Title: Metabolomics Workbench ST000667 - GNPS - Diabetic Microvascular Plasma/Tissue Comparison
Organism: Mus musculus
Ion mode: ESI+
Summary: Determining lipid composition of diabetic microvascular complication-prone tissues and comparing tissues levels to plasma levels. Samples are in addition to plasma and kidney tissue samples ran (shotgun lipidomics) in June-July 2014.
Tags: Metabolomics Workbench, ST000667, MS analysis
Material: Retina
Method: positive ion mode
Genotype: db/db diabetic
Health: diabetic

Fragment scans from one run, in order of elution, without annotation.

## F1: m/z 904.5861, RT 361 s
main peaks: 627.5315 | other peaks: 887.5607 904.5863 341.3058

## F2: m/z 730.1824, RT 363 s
main peaks: 184.0737 | other peaks: 125.0006 711.5796

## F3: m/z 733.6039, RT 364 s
main peaks: 184.0737 185.0766 | other peaks: 731.2003 125.0002

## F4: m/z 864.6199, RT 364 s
main peaks: 806.5643 | other peaks: 864.6165 184.0741

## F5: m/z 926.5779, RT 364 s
main peaks: 732.5496 926.5755 | other peaks: 184.0737 806.5701

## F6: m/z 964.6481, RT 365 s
main peaks: 906.5939 904.5337 964.6504 | other peaks: 184.0749 806.5606 807.5776 904.4718

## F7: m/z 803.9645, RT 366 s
main peaks: 745.5549 782.5620 783.5912 783.5669 184.0714 | other peaks: 571.4777

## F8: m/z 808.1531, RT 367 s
main peaks: 184.0737 185.0766 | other peaks: 125.0003 804.9802 86.0977

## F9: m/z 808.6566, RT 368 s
main peaks: 184.0736 185.0768 186.0780 | other peaks: 805.9734 125.0001

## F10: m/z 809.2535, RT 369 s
main peaks: 184.0733 185.0764 | other peaks: 186.0775 125.0004 86.0980

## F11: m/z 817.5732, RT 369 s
main peaks: 759.5689 628.5359 676.5250 184.0728 | other peaks: 806.5650 758.5668 627.5325 800.5485 675.5256 674.5228 341.3053 342.3084 769.4787 645.4847

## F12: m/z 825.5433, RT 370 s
main peaks: 825.5391 782.5757 652.5525 550.3216 783.5920 184.0718 | other peaks: 783.5614 784.5769 547.5228 478.3254 806.5651 627.5179 342.2959 628.5267

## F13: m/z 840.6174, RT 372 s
main peaks: 782.5668 | other peaks: 840.6169 184.0732 655.5544

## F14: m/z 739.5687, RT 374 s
main peaks: 739.5667 680.4946 | other peaks: 556.5020 624.5067 545.4910 545.5174

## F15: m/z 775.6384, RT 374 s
main peaks: 717.5848 184.0729 | other peaks: 758.5604 775.6348 634.5386 386.2777 387.2871

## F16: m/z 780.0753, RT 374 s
main peaks: 759.5672 758.5670 184.0731 721.5577 760.5714 | other peaks: 185.0769 624.4998 597.4780 186.0767 575.5035

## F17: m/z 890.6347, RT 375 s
main peaks: 832.5831 | other peaks: 890.6350 184.0730

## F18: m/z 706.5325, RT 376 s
main peaks: 577.5161 706.5364 | other peaks: 184.0746

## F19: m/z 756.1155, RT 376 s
main peaks: 561.5264 184.0741 572.4763 | other peaks: 561.5528 562.5569 550.4979

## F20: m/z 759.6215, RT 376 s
main peaks: 184.0732 185.0762 | other peaks: 757.1303 125.0001

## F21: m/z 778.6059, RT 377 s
main peaks: 720.5472 623.4977 184.0732 | other peaks: 637.5179

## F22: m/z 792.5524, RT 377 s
main peaks: 792.5502 651.5229 734.5576 184.0725 | other peaks: 758.5639 623.4980 759.5680 650.5204 733.5519 649.5267 185.0772 603.5327 783.5605 607.5479

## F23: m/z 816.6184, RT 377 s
main peaks: 758.5655 816.6146 | other peaks: 184.0734 631.5539 675.5283

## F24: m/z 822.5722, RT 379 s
main peaks: 822.5719 623.5010 764.5206 637.5530 | other peaks: 184.0741 808.5862 185.0759 59.0641 763.4584

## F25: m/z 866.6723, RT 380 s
main peaks: 808.5823 | other peaks: 184.0743

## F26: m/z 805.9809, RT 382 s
main peaks: 747.5694 184.0732 | other peaks: 746.5635 784.5903 785.5907

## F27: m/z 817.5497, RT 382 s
main peaks: 759.5700 184.0732 | other peaks: 758.5671 808.5698 632.5497 676.5374 185.0770

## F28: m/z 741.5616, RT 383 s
main peaks: 600.5035 | other peaks: 599.5007 313.2741 314.2773

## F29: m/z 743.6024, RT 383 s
main peaks: 602.5112 600.5057 601.5103 | other peaks: 184.0732 314.2762 315.2804 313.2755 599.5006

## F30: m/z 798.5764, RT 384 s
main peaks: 798.5694 599.5012 740.5193 | other peaks: 385.2735 184.0721 784.5769 613.5522 758.5571 738.5291 313.2719 657.5167 362.2754 361.2654 414.2681

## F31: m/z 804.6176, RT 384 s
main peaks: 746.5660 804.6118 184.0735 | other peaks: 649.5121

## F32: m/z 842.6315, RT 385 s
main peaks: 784.5831 842.6317 | other peaks: 184.0739 701.5404

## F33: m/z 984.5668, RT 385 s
main peaks: 790.5662 984.5795 649.5148 | other peaks: 184.0739

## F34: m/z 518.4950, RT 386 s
main peaks: 518.4885 262.2521 | other peaks: 280.2632 250.2564 500.4944 256.2664 500.4728

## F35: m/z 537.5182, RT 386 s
main peaks: 519.4930 262.2536 263.2560 | other peaks: 501.4777 281.2685 489.4830 280.2605 250.2500 519.5421 251.2611

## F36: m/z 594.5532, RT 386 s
main peaks: 594.5534 59.0625 518.4942 | other peaks: 262.2492

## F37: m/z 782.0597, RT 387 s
main peaks: 184.0737 722.4741 757.5661 579.5234 764.5276 587.5322 782.0590 649.5085 756.5554 640.5207 626.4950 626.5268 | other peaks: 764.5704 762.5152

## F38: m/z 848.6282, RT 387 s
main peaks: 790.5698 184.0730 649.5174

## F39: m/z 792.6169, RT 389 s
main peaks: 734.5649 184.0737 | other peaks: 651.5257 607.5527

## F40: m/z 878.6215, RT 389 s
main peaks: 820.5811 878.6122 184.0730 725.5436 | other peaks: 791.4844 818.5329 734.5671 818.5764 834.5695 725.5874 758.5303 735.5612 735.5902 697.5093

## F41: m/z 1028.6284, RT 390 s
main peaks: 834.5895 1028.6403 | other peaks: 734.5673 184.0719 968.5350 756.5356

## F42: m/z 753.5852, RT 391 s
main peaks: 694.5124 478.3277 570.5190 551.4979 625.4241 | other peaks: 734.5754 497.3088 581.5341 640.2705 419.2565 713.4526 184.0735 479.3355 735.5605

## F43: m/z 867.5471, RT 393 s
main peaks: 726.5496 | other peaks: 725.5425 850.5021

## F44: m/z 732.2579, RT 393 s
main peaks: 184.0741 | other peaks: 125.0002

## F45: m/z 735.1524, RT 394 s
main peaks: 184.0736 | other peaks: 125.0006 732.2115 185.0751 86.0983 184.9628 496.3388 478.3263

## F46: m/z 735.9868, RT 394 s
main peaks: 184.0736 185.0760 | other peaks: 733.2119 125.0005 184.9629 86.0985 497.3419 184.8508 496.3392 479.3295 552.5052

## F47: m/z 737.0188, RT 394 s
main peaks: 184.0739 185.0767 | other peaks: 186.0781 125.0005 734.2120 86.0982

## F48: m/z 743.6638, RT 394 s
main peaks: 734.5674 735.5699 184.0734 602.5202 | other peaks: 601.5153 185.0771

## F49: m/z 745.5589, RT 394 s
main peaks: 734.5639 184.0731 | other peaks: 697.4733 735.5694 573.4858 736.5681 551.5073 604.5370 737.5695 146.9813 185.0782 478.3264 738.5790

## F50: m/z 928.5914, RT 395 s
main peaks: 734.5660 928.5931 | other peaks: 184.0732

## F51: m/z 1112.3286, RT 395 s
main peaks: 756.5480 734.5663 1112.3242 | other peaks: 184.0739 735.5673 697.4707 757.5405 573.4821 757.5796

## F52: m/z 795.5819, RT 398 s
main peaks: 579.5314 184.0733 | other peaks: 778.5558 760.5801 761.5869 762.5816 606.5564 654.5356 185.0769

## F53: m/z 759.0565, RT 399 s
main peaks: 184.0729 | other peaks: 185.0758 756.5453 734.5597 757.5500 740.6078 124.9998

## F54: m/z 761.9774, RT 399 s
main peaks: 184.0731 185.0754 759.1413 | other peaks: 125.0003 184.9620 86.0981 184.8500 497.3408 578.5172 184.8654 185.8156 166.0625

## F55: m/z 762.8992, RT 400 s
main peaks: 184.0732 185.0760 186.0775 | other peaks: 760.1418 125.0002 86.0981

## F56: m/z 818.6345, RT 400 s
main peaks: 760.5822 | other peaks: 184.0736 818.6343

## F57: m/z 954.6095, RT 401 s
main peaks: 760.5830 954.6083 | other peaks: 184.0735

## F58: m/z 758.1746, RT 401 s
main peaks: 184.0740 | other peaks: 739.6041 125.0006 86.0978

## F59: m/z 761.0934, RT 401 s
main peaks: 184.0743 | other peaks: 125.0013 758.1437 86.0989 496.3398

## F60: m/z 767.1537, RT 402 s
main peaks: 625.5187 626.5356 | other peaks: 341.3094 581.5403 184.0724 625.5670 583.5197 577.5197
